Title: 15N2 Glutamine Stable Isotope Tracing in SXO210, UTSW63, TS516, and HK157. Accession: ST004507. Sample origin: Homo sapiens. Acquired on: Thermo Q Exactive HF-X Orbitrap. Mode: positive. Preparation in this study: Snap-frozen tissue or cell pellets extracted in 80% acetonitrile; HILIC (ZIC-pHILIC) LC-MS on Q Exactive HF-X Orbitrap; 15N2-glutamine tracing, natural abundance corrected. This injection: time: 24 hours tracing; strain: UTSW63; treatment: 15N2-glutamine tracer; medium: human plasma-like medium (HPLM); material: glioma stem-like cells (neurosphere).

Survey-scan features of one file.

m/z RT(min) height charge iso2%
543.507 1.32 2.7e5 - -
677.352 1.32 9.9e4 - -
371.226 1.34 2.7e5 - -
135.101 1.34 2.6e5 - -
325.247 1.34 1.9e5 - -
272.233 1.36 1.5e5 - -
383.241 1.36 1.3e5 - -
272.284 1.36 1.1e5 - -
435.211 1.36 1.0e5 - -
304.247 1.36 6.9e4 - -
272.271 1.38 2.4e5 - -
272.281 1.38 2.2e5 - -
372.309 1.38 2.1e5 - -
509.269 1.38 2.1e5 - -
458.211 1.38 1.9e5 - -
345.230 1.38 1.9e5 - -
124.086 1.38 1.8e5 - -
158.117 1.38 1.7e5 - -
415.252 1.38 1.4e5 - -
565.360 1.38 1.2e5 - -
815.560 1.38 1.2e5 - -
318.299 1.38 1.2e5 - -
282.278 1.38 8.8e4 - -
272.185 1.38 8.5e4 - -
359.204 1.38 7.5e4 - -
398.325 1.40 2.7e5 - -
224.841 1.40 2.6e5 - -
231.250 1.40 1.7e5 - -
388.393 1.40 1.4e5 - -
390.182 1.40 1.4e5 - -
600.320 1.40 1.3e5 - -
114.066 1.40 1.0e5 - -
525.372 1.40 9.8e4 - -
589.248 1.40 7.5e4 - -
443.231 1.42 2.6e5 - -
452.219 1.42 2.3e5 - -
428.310 1.42 1.1e5 - -
812.539 1.42 1.1e5 - -
296.294 1.42 6.5e4 - -
778.571 1.46 1.5e5 - -
824.554 1.46 1.4e5 - -
302.304 1.46 1.3e5 - -
284.178 1.46 1.2e5 - -
116.070 1.46 1.1e5 - -
840.572 1.46 1.0e5 - -
783.606 1.46 7.3e4 - -
470.248 1.48 1.8e5 - -
156.138 1.48 1.5e5 - -
334.337 1.48 8.8e4 - -
837.617 1.48 7.3e4 - -
816.641 1.48 7.2e4 - -
244.297 1.48 6.4e4 - -
513.244 1.48 5.8e4 - -
172.152 1.48 5.6e4 - -
272.342 1.50 2.9e5 - -
813.392 1.50 2.4e5 - -
186.112 1.50 2.1e5 - -
210.079 1.50 1.4e5 - -
800.650 1.50 9.3e4 - -
444.234 1.50 6.7e4 - -
523.357 1.52 2.1e5 - -
445.145 1.52 1.7e5 - -
272.273 1.52 1.7e5 - -
424.216 1.53 3.1e5 - -
312.361 1.53 2.7e5 - -
286.236 1.53 1.6e5 - -
361.365 1.53 1.4e5 - -
159.112 1.53 1.1e5 - -
478.320 1.53 8.3e4 - -
781.554 1.53 5.6e4 - -
272.249 1.55 2.9e5 - -
429.171 1.55 2.2e5 1 -
340.393 1.55 1.7e5 - -
369.427 1.55 1.2e5 - -
226.216 1.55 1.1e5 - -
329.315 1.55 9.9e4 - -
277.104 1.55 9.9e4 - -
797.622 1.55 8.6e4 - -
302.295 1.55 7.3e4 - -
272.274 1.55 6.8e4 - -
250.092 1.55 6.4e4 - -
606.869 1.57 1.1e5 - -
244.154 1.57 8.6e4 - -
272.222 1.57 8.4e4 - -
140.106 1.57 8.4e4 - -
532.338 1.57 5.3e4 - -
371.325 1.59 2.1e5 - -
316.283 1.59 1.9e5 - -
268.262 1.59 1.8e5 - -
272.246 1.59 1.4e5 - -
111.055 1.59 9.1e4 - -
512.983 1.59 7.1e4 - -
313.365 1.59 6.6e4 - -
123.079 1.59 6.0e4 - -
833.317 1.61 2.3e5 1 -
299.349 1.61 2.1e5 - -
104.107 1.61 8.8e4 - -
246.233 1.61 5.8e4 - -
289.255 1.63 1.9e5 - -
304.288 1.63 1.1e5 - -
272.339 1.63 9.2e4 - -
378.211 1.63 8.3e4 - -
89.059 1.63 7.9e4 - -
90.055 1.63 7.1e4 - -
103.086 1.63 6.7e4 - -
494.322 1.65 2.0e5 - -
132.101 1.65 1.7e5 - -
214.090 1.65 1.2e5 - -
504.306 1.65 9.7e4 - -
770.506 1.65 8.4e4 - -
207.076 1.65 5.2e4 - -
212.148 1.67 2.0e5 - -
301.284 1.67 1.8e5 - -
113.107 1.67 1.4e5 - -
233.078 1.67 1.4e5 - -
105.042 1.67 9.9e4 - -
814.393 1.67 7.8e4 - -
441.199 1.67 7.7e4 - -
151.096 1.67 6.2e4 - -
546.353 1.67 5.6e4 - -
216.195 1.69 2.6e5 - -
480.307 1.69 2.4e5 - -
561.329 1.69 1.2e5 - -
502.290 1.69 1.0e5 - -
133.085 1.69 9.7e4 - -
113.115 1.69 8.7e4 - -
419.769 1.69 7.7e4 - -
317.242 1.69 7.4e4 - -
578.520 1.69 7.2e4 - -
254.210 1.69 7.1e4 - -
76.074 1.69 5.2e4 - -
692.557 1.69 5.1e4 - -
285.093 1.69 4.9e4 - -
443.271 1.69 4.5e4 - -
817.344 1.71 2.9e5 1 -
327.344 1.71 1.4e5 - -
344.298 1.71 1.2e5 - -
457.173 1.71 8.7e4 - -
370.294 1.71 8.6e4 - -
773.585 1.71 7.3e4 - -
763.596 1.71 6.8e4 - -
816.571 1.71 6.5e4 - -
537.203 1.71 6.3e4 - -
304.329 1.71 5.4e4 - -
271.154 1.71 5.3e4 - -
359.289 1.71 4.6e4 - -
114.037 1.73 2.5e5 - -
224.843 1.73 1.4e5 - -
304.288 1.73 1.4e5 - -
139.072 1.73 1.1e5 - -
532.247 1.73 8.9e4 - -
495.326 1.73 5.0e4 - -
153.088 1.75 2.1e5 - -
402.178 1.75 6.4e4 - -
340.320 1.75 6.3e4 - -
223.063 1.76 6.8e4 - -
146.081 1.76 5.6e4 - -
82.052 1.76 5.5e4 - -
224.102 1.78 1.5e5 - -
304.400 1.78 1.4e5 - -
222.083 1.78 4.3e4 - -
144.982 1.80 1.1e5 - -
342.372 1.80 9.8e4 - -
331.204 1.80 9.7e4 - -
419.268 1.80 6.6e4 - -
170.096 1.80 5.9e4 - -
287.313 1.80 5.2e4 - -
516.299 1.82 3.1e5 - -
212.236 1.82 2.5e5 - -
150.112 1.82 1.2e5 - -
76.073 1.82 8.3e4 - -
306.262 1.82 6.2e4 - -
186.123 1.82 5.8e4 - -
727.543 1.82 5.1e4 - -
93.021 1.82 4.2e4 - -
725.527 1.82 3.8e4 - -
655.563 1.82 3.6e4 - -
350.216 1.84 1.8e5 - -
481.310 1.84 8.0e4 - -
143.081 1.84 7.1e4 - -
176.875 1.84 6.3e4 - -
339.344 1.84 5.4e4 - -
778.571 1.84 5.3e4 - -
815.559 1.84 5.2e4 - -
144.927 1.84 4.7e4 - -
302.232 1.84 3.8e4 - -
361.272 1.84 3.6e4 - -
304.313 1.86 1.1e5 - -
482.322 1.86 1.0e5 - -
363.288 1.86 8.6e4 - -
147.055 1.86 7.1e4 - -
562.341 1.86 6.3e4 - -
108.080 1.86 6.1e4 - -
459.182 1.86 5.7e4 - -
346.309 1.86 5.7e4 - -
419.189 1.86 5.3e4 - -
102.055 1.88 1.4e5 - -
452.275 1.88 1.4e5 - -
227.174 1.88 1.1e5 - -
444.234 1.88 6.3e4 - -
132.065 1.88 5.7e4 - -
454.291 1.88 5.7e4 - -
132.076 1.88 4.6e4 - -
168.122 1.90 3.1e5 - -
189.052 1.90 1.3e5 - -
833.317 1.90 1.1e5 1 -
74.097 1.90 1.1e5 - -
89.059 1.90 7.5e4 - -
309.126 1.90 7.0e4 - -
96.044 1.90 6.9e4 - -
193.053 1.90 6.7e4 - -
72.081 1.90 6.0e4 - -
181.158 1.90 5.8e4 - -
128.107 1.90 5.6e4 - -
232.065 1.90 4.6e4 - -
172.115 1.90 3.7e4 - -
303.191 1.90 3.5e4 - -
428.247 1.92 2.5e5 1 -
208.169 1.92 1.5e5 - -
172.057 1.92 6.8e4 - -
238.092 1.92 6.6e4 - -
172.152 1.92 5.6e4 - -
282.145 1.94 2.9e5 - -
85.076 1.94 9.9e4 - -
209.153 1.94 7.5e4 - -
130.086 1.94 6.6e4 - -
180.076 1.94 5.8e4 - -
246.242 1.94 5.5e4 - -
393.210 1.94 3.9e4 - -
180.174 1.96 1.9e5 - -
88.039 1.96 7.9e4 - -
124.112 1.96 6.2e4 - -
471.161 1.96 5.5e4 - -
100.112 1.96 5.2e4 - -
457.173 1.96 4.5e4 - -
140.985 1.96 4.0e4 - -
337.272 1.96 3.6e4 - -
325.272 1.98 2.3e5 1 -
202.107 1.98 1.5e5 - -
304.397 1.98 1.4e5 - -
214.035 1.98 7.5e4 - -
84.063 1.98 7.5e4 - -
163.147 1.98 6.7e4 - -
824.554 1.98 6.6e4 - -
107.085 1.98 5.8e4 - -
76.058 1.98 4.8e4 - -
145.097 1.98 4.7e4 - -
142.122 1.98 4.5e4 - -
340.291 1.98 4.3e4 - -
361.273 1.98 4.3e4 - -
98.096 1.98 3.0e4 - -
304.307 1.99 2.8e5 - -
304.310 1.99 2.6e5 - -
312.325 1.99 1.3e5 - -
304.316 1.99 1.1e5 - -
173.080 1.99 9.1e4 - -
306.263 1.99 7.5e4 - -
304.270 1.99 6.0e4 - -
204.122 1.99 5.5e4 - -
131.117 1.99 4.4e4 - -
213.240 1.99 4.3e4 - -
313.365 1.99 4.0e4 - -
384.221 2.01 2.2e5 1 -
304.200 2.01 1.4e5 - -
117.102 2.01 1.1e5 - -
142.116 2.01 7.7e4 - -
170.117 2.01 7.0e4 - -
349.185 2.01 6.7e4 - -
74.060 2.01 5.9e4 - -
478.291 2.01 5.0e4 - -
227.211 2.01 3.9e4 - -
453.279 2.01 3.6e4 - -
187.143 2.03 1.1e5 - -
97.076 2.03 9.8e4 - -
424.252 2.03 7.4e4 - -
348.325 2.03 6.9e4 - -
438.296 2.03 6.4e4 - -
770.507 2.03 5.0e4 - -
796.619 2.03 4.8e4 - -
350.162 2.05 2.8e5 - -
112.086 2.05 1.6e5 - -
260.221 2.05 1.4e5 - -
298.139 2.05 7.4e4 - -
311.257 2.05 7.3e4 - -
230.174 2.07 3.0e5 - -
314.340 2.07 2.7e5 1 -
214.252 2.07 1.8e5 1 -
252.156 2.07 1.4e5 - -
124.086 2.07 1.2e5 - -
243.287 2.07 9.7e4 - -
312.288 2.07 8.7e4 - -
184.169 2.07 8.3e4 - -
315.103 2.07 7.1e4 - -
488.273 2.07 6.2e4 - -
165.990 2.07 6.1e4 - -
561.251 2.07 5.4e4 - -
318.278 2.07 4.7e4 - -
169.037 2.07 4.5e4 - -
355.069 2.07 3.6e4 - -
228.120 2.09 2.4e5 - -
340.195 2.09 7.1e4 - -
276.267 2.09 6.2e4 - -
82.052 2.09 5.1e4 - -
315.263 2.09 4.7e4 - -
169.133 2.09 3.8e4 - -
430.387 2.11 1.3e5 - -
402.356 2.11 1.2e5 1 -
127.061 2.11 5.9e4 - -
366.211 2.11 5.5e4 - -
330.254 2.11 4.8e4 - -
606.367 2.11 4.0e4 - -
304.328 2.11 3.6e4 - -
113.059 2.11 3.3e4 - -
725.527 2.11 2.2e4 - -
304.203 2.13 1.1e5 - -
298.309 2.13 1.0e5 - -
113.070 2.13 1.0e5 - -
320.294 2.13 7.7e4 - -
190.107 2.13 4.2e4 - -
138.066 2.13 4.1e4 - -
254.222 2.13 4.1e4 - -
524.296 2.13 3.7e4 - -
843.591 2.13 3.3e4 - -
124.052 2.15 1.5e5 - -
224.842 2.15 9.8e4 - -
139.987 2.15 8.9e4 - -
119.060 2.15 8.8e4 - -
125.071 2.15 8.4e4 - -
840.571 2.15 5.1e4 - -
146.980 2.15 4.8e4 - -
637.315 2.15 4.8e4 - -
389.179 2.15 4.7e4 - -
248.035 2.15 3.8e4 - -
97.039 2.17 1.6e5 - -
194.997 2.17 9.9e4 - -
798.538 2.17 8.9e4 1 -
816.572 2.17 4.6e4 - -
838.557 2.17 3.7e4 - -
298.095 2.19 2.6e5 - -
256.299 2.19 2.5e5 - -
178.986 2.19 4.8e4 - -
128.070 2.21 5.6e4 - -
102.055 2.21 2.8e4 - -
385.151 2.23 3.2e4 - -
257.302 2.25 4.1e4 - -
182.190 2.25 2.9e4 - -
110.060 2.25 2.1e4 - -
504.306 2.25 2.0e4 - -
129.102 2.27 3.2e4 - -
757.553 2.27 3.2e4 - -
213.123 2.27 2.1e4 - -
115.050 2.28 3.6e4 - -
146.081 2.28 3.6e4 - -
232.952 2.28 3.6e4 - -
135.101 2.28 3.5e4 - -
365.205 2.28 3.2e4 - -
272.294 2.28 2.9e4 - -
100.039 2.28 2.4e4 - -
299.099 2.28 2.4e4 - -
76.075 2.28 2.3e4 - -
731.603 2.28 2.3e4 - -
269.098 2.30 1.9e5 1 -
270.278 2.30 9.3e4 - -
98.984 2.30 4.2e4 - -
109.076 2.30 3.9e4 - -
523.357 2.30 3.1e4 - -
753.560 2.30 3.0e4 - -
261.180 2.30 2.8e4 - -
706.591 2.30 2.2e4 - -
144.927 2.32 4.8e4 - -
216.978 2.32 4.5e4 - -
222.083 2.32 3.7e4 - -
287.313 2.32 3.2e4 - -
314.145 2.32 3.0e4 - -
213.094 2.32 2.1e4 - -
128.953 2.34 4.0e4 - -
171.062 2.34 3.5e4 - -
113.059 2.34 3.4e4 - -
813.542 2.34 3.2e4 - -
237.115 2.36 3.6e4 - -
782.601 2.36 3.6e4 - -
116.106 2.36 2.7e4 - -
383.216 2.36 2.4e4 - -
212.152 2.36 2.1e4 - -
251.184 2.36 2.0e4 - -
107.085 2.38 3.1e4 - -
771.570 2.38 2.9e4 - -
262.863 2.38 2.8e4 - -
167.154 2.38 2.8e4 - -
166.086 2.38 2.5e4 - -
98.060 2.40 3.1e4 - -
207.158 2.40 2.5e4 - -
224.843 2.42 5.5e4 - -
250.987 2.42 3.0e4 - -
160.096 2.42 2.0e4 - -
208.020 2.44 2.9e4 - -
88.021 2.44 2.8e4 - -
315.103 2.44 2.6e4 - -
385.152 2.44 2.2e4 - -
145.097 2.46 2.8e4 - -
